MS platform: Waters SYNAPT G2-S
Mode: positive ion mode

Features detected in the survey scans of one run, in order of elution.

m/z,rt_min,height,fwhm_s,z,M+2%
231.119,7.03,3.3e2,24,-,-
151.917,7.03,2.7e2,11,-,-
118.081,7.03,2.0e2,7,-,-
112.960,7.03,1.8e2,14,-,-
139.957,7.03,1.5e2,6,-,-
293.106,7.03,1.2e2,15,-,-
301.074,7.04,3.0e2,6,-,-
429.246,7.04,2.8e2,56,-,-
218.924,7.04,2.6e2,6,-,-
201.882,7.04,1.9e2,10,-,-
229.103,7.04,1.5e2,9,-,-
126.965,7.06,4.6e2,19,-,-
136.925,7.06,2.4e2,5,-,-
172.129,7.06,2.1e2,9,-,-
114.958,7.06,2.0e2,12,-,-
156.038,7.07,4.7e2,16,-,-
157.081,7.07,4.0e2,9,-,-
135.985,7.07,3.5e2,6,-,-
261.127,7.07,2.8e2,6,-,-
476.321,7.07,2.5e2,5,-,-
174.121,7.07,1.8e2,10,-,-
281.099,7.07,1.7e2,9,-,-
209.111,7.07,1.5e2,10,-,-
95.966,7.07,1.4e2,9,-,-
190.928,7.08,4.0e2,18,-,-
130.058,7.08,2.5e2,9,-,-
131.923,7.08,2.0e2,16,-,-
273.129,7.10,2.3e2,7,-,-
131.944,7.10,2.3e2,46,-,-
192.141,7.10,2.3e2,9,-,-
138.957,7.10,2.2e2,9,-,-
125.979,7.14,5.0e2,5,-,-
259.150,7.14,4.1e2,12,-,-
503.316,7.14,3.3e2,7,-,-
236.936,7.14,2.9e2,17,-,-
122.053,7.14,2.4e2,16,-,-
317.051,7.14,1.6e2,11,-,-
114.083,7.14,1.5e2,21,-,-
112.949,7.17,4.9e2,15,-,-
161.091,7.17,3.0e2,14,-,-
117.928,7.17,2.2e2,12,-,-
275.886,7.17,1.6e2,9,-,-
172.107,7.18,2.8e2,10,-,-
124.959,7.18,1.6e2,11,-,-
116.969,7.20,3.4e2,4,-,-
199.176,7.20,2.8e2,9,-,-
158.956,7.20,2.0e2,13,-,-
235.047,7.20,1.7e2,11,-,-
144.074,7.23,1.8e2,6,-,-
309.185,7.23,1.3e2,9,-,-
302.079,7.23,1.2e2,16,-,-
569.329,7.24,4.8e2,4,1,-
547.349,7.24,4.3e2,4,-,-
105.948,7.24,2.9e2,8,-,-
192.935,7.24,2.9e2,7,-,-
135.986,7.24,2.4e2,9,-,-
197.124,7.26,3.9e2,33,-,-
114.960,7.26,2.1e2,13,-,-
222.954,7.26,1.9e2,7,-,-
140.988,7.26,1.8e2,10,-,-
181.981,7.26,1.1e2,8,-,-
191.936,7.27,4.8e2,16,-,-
163.034,7.27,2.1e2,16,-,-
140.062,7.27,1.7e2,4,-,-
102.948,7.27,1.6e2,11,-,-
318.230,7.29,3.4e2,4,-,-
97.954,7.29,3.3e2,9,-,-
143.953,7.29,2.3e2,12,-,-
218.923,7.29,2.0e2,9,-,-
219.050,7.30,3.9e2,20,-,-
145.029,7.30,2.4e2,21,-,-
170.973,7.30,2.1e2,9,-,-
251.017,7.30,2.0e2,8,-,-
184.879,7.30,1.6e2,11,-,-
195.907,7.32,4.5e2,24,-,-
161.006,7.32,3.2e2,18,-,-
208.939,7.32,2.9e2,39,-,-
97.985,7.32,2.4e2,13,-,-
130.002,7.32,1.9e2,30,-,-
214.916,7.36,4.6e2,10,-,-
99.962,7.36,2.6e2,39,-,-
384.272,7.36,1.3e2,8,-,-
184.107,7.37,4.1e2,11,-,-
118.059,7.37,2.3e2,6,-,-
293.111,7.37,1.8e2,16,-,-
124.080,7.38,1.9e2,11,-,-
281.100,7.38,1.2e2,11,-,-
289.162,7.40,4.2e2,18,-,-
236.167,7.40,3.6e2,6,-,-
268.907,7.40,3.3e2,13,-,-
293.108,7.41,2.3e2,27,-,-
135.075,7.41,2.3e2,16,-,-
366.144,7.43,3.9e2,7,-,-
172.127,7.43,3.2e2,16,-,-
174.142,7.43,2.9e2,17,-,-
149.053,7.43,1.6e2,7,-,-
179.100,7.43,1.6e2,8,-,-
731.299,7.43,1.1e2,10,-,-
190.931,7.44,3.5e2,11,-,-
143.101,7.44,2.6e2,6,-,-
